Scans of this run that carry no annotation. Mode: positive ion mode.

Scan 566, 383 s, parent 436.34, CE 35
(148.89, 4) / (259.76, 2) / (260.79, 2) / (388.00, 4) / (390.38, 7) / (390.98, 100)

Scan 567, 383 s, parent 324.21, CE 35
(212.94, 3) / (268.17, 42) / (269.21, 100) / (283.99, 2) / (307.20, 2)

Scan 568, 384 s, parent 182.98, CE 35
(141.80, 100)

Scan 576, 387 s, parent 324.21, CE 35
(268.11, 21) / (269.13, 100) / (307.08, 2)

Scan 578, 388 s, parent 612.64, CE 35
(281.03, 100) / (282.93, 42) / (305.16, 55) / (358.05, 71) / (463.85, 45) / (523.87, 66) / (554.91, 48) / (594.42, 99) / (596.49, 75)

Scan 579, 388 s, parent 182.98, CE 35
(141.78, 100)

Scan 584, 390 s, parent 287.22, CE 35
(101.06, 8) / (110.74, 7) / (124.81, 4) / (131.00, 13) / (132.93, 4) / (134.98, 5) / (137.12, 5) / (140.95, 5) / (144.97, 5) / (149.06, 10) / (156.92, 6) / (160.75, 8) / (162.77, 11) / (174.95, 9) / (187.30, 22) / (199.17, 22) / (202.93, 4) / (214.93, 7) / (217.05, 17) / (222.77, 6) / (225.08, 30) / (226.35, 12) / (229.24, 7) / (231.10, 15) / (240.73, 8) / (243.17, 9) / (244.45, 31) / (245.84, 37) / (246.85, 10) / (250.90, 5) / (256.92, 6) / (258.78, 5) / (266.96, 11) / (269.16, 100) / (270.98, 11) / (278.74, 5)

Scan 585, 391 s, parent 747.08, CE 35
(311.10, 14) / (700.55, 20) / (718.14, 18) / (735.16, 100) / (737.72, 8)

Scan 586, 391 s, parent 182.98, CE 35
(141.78, 100)

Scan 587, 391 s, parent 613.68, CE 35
(282.18, 31) / (301.42, 9) / (305.26, 28) / (357.78, 14) / (375.49, 15) / (415.29, 20) / (540.68, 14) / (595.57, 100) / (598.23, 48)

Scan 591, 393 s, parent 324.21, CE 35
(212.04, 3) / (268.10, 100)

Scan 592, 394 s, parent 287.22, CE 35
(93.10, 10) / (98.83, 17) / (107.05, 11) / (111.05, 24) / (119.04, 10) / (121.10, 8) / (123.17, 15) / (124.93, 25) / (144.91, 14) / (148.93, 14) / (159.09, 16) / (160.97, 26) / (163.11, 15) / (172.71, 14) / (186.99, 19) / (189.08, 9) / (194.90, 10) / (198.86, 42) / (202.88, 26) / (213.12, 14) / (215.17, 16) / (217.18, 25) / (219.05, 16) / (222.96, 12) / (224.87, 62) / (225.81, 11) / (229.20, 29) / (243.09, 28) / (244.81, 43) / (245.77, 91) / (259.10, 40) / (263.69, 11) / (269.21, 100) / (270.17, 14) / (270.86, 18) / (278.42, 18)

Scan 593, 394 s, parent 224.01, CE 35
(99.04, 3) / (111.29, 4) / (139.78, 8) / (150.05, 2) / (153.96, 4) / (163.94, 10) / (177.07, 3) / (178.13, 3) / (180.04, 2) / (181.84, 6) / (182.89, 100) / (188.12, 3) / (196.21, 2) / (199.90, 3) / (200.80, 6) / (204.21, 3) / (205.89, 15) / (207.35, 45) / (208.00, 77) / (208.99, 4) / (210.11, 9)

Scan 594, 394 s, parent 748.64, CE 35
(681.82, 32) / (686.47, 42) / (712.31, 57) / (730.55, 41) / (740.28, 100)

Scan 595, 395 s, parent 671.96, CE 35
(529.91, 33) / (625.69, 23) / (648.19, 77) / (654.03, 98) / (663.25, 72) / (666.57, 40) / (671.90, 100)

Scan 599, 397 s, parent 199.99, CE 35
(158.87, 100) / (182.04, 5)

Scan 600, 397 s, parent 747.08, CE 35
(661.37, 40) / (672.15, 100) / (701.23, 95) / (733.75, 99)

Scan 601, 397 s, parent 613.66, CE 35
(305.47, 18) / (309.30, 27) / (352.69, 22) / (523.60, 81) / (548.93, 36) / (584.18, 100) / (588.83, 19)

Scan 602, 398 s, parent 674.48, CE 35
(526.00, 100) / (654.05, 54)

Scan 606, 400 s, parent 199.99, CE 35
(158.88, 100) / (182.01, 5)

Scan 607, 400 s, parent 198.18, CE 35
(66.88, 18) / (68.90, 39) / (70.96, 8) / (71.86, 14) / (78.91, 18) / (80.93, 35) / (82.89, 100) / (84.92, 9) / (85.87, 12) / (92.94, 37) / (94.90, 40) / (96.83, 85) / (99.80, 23) / (104.79, 5) / (106.92, 52) / (109.00, 15) / (109.98, 7) / (110.94, 32) / (114.01, 29) / (120.95, 33) / (122.89, 6) / (123.97, 10) / (124.94, 26) / (125.75, 5) / (128.00, 26) / (135.04, 17) / (136.91, 6) / (137.92, 10) / (139.04, 16) / (142.06, 6) / (151.85, 6) / (156.05, 21) / (156.99, 15) / (163.06, 11) / (180.07, 27) / (180.95, 5)

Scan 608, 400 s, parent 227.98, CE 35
(186.89, 100) / (209.25, 2) / (209.99, 2)

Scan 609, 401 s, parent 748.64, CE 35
(684.15, 46) / (702.12, 52) / (704.66, 100) / (739.28, 75)

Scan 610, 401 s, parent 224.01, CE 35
(103.88, 4) / (110.94, 2) / (168.04, 3) / (177.87, 5) / (178.97, 5) / (181.86, 4) / (182.84, 88) / (195.93, 5) / (200.99, 14) / (202.84, 2) / (203.53, 4) / (204.34, 3) / (205.97, 22) / (207.05, 30) / (208.01, 100) / (209.99, 19)

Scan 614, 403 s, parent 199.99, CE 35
(158.80, 100) / (181.95, 3)

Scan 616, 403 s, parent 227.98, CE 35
(186.83, 100) / (210.05, 3)

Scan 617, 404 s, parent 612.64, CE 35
(308.32, 31) / (355.24, 85) / (356.05, 25) / (515.21, 31) / (517.62, 100) / (522.94, 25) / (568.86, 76) / (571.86, 56) / (594.21, 66)

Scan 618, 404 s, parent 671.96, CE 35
(610.48, 41) / (625.55, 58) / (626.52, 41) / (627.30, 100) / (657.74, 73)

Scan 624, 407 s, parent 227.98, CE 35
(181.78, 2) / (184.33, 2) / (186.83, 100) / (209.98, 3)

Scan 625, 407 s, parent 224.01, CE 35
(79.95, 4) / (83.78, 2) / (85.92, 3) / (124.65, 5) / (126.05, 3) / (126.86, 3) / (137.13, 3) / (139.68, 2) / (145.19, 2) / (150.03, 2) / (152.68, 3) / (167.74, 2) / (176.93, 2) / (178.02, 9) / (179.96, 6) / (182.91, 100) / (193.06, 2) / (193.98, 4) / (196.21, 3) / (200.41, 3) / (205.89, 29) / (206.95, 16) / (208.07, 99) / (210.06, 4)

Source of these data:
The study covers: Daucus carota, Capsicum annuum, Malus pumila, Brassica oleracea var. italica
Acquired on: LTQ-FT (Thermo Fisher Scientific)
Sample: organism: Spinacia oleracea; isolate: KDRI2022_SE62_KP013; tissue: shoot
Title: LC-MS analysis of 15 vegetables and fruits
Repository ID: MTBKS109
